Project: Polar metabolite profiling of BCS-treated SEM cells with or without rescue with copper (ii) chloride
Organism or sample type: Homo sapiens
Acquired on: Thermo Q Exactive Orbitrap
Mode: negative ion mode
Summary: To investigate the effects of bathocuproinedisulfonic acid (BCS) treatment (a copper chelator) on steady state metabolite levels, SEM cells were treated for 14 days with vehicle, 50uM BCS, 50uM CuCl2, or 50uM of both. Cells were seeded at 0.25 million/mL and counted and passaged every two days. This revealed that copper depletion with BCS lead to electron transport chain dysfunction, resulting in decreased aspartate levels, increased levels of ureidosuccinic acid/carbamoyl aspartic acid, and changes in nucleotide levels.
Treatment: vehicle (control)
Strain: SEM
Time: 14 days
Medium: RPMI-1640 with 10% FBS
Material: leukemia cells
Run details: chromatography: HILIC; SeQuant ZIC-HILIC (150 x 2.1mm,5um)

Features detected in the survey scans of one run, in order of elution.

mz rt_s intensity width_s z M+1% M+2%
358.800 1157 1.2e6 23 - - -
476.728 1157 1.0e5 19 - - -
496.711 1157 5.1e5 25 1 6 44
172.926 1157 4.1e5 23 - - -
436.774 1157 3.6e5 19 1 7 37
240.857 1157 1.4e5 17 - - -
598.667 1157 1.1e5 20 - - -
636.623 1157 1.0e5 19 - - -
374.774 1158 1.2e6 17 - - -
336.818 1158 8.7e5 19 - - -
376.772 1158 4.1e5 20 1 5 14
254.872 1158 2.1e5 18 - - -
514.683 1158 2.1e5 19 - - -
432.738 1158 1.9e5 20 - - -
596.669 1158 1.9e5 26 - - -
552.677 1158 1.3e5 21 - - -
116.955 1158 1.1e5 14 - - -
430.740 1160 4.8e5 20 - - -
338.816 1160 2.7e5 16 - - -
216.916 1160 7.7e5 21 - - -
512.685 1160 4.0e5 20 - - -
74.968 1160 3.1e5 26 - - -
210.882 1160 1.9e5 18 - - -
97.984 1160 1.6e5 26 - - -
612.645 1160 1.4e5 19 - - -
218.914 1160 1.3e5 21 - - -
314.851 1160 1.1e5 24 - - -
156.914 1161 3.4e5 20 - - -
474.729 1161 2.4e5 20 - - -
298.862 1161 2.0e5 18 - - -
634.626 1161 1.5e5 21 - - -
116.955 1161 1.0e5 9 - - -
121.029 1163 8.5e5 9 - - -
134.970 1164 1.0e5 23 - - -
115.076 1166 7.8e5 8 - - -
121.029 1172 8.3e5 11 - - -
464.764 1180 1.5e5 14 - - -
166.054 1183 5.4e5 58 - - -
382.818 1183 1.9e5 16 - - -
448.789 1184 1.1e5 12 - - -
94.993 1186 9.2e5 63 - - -
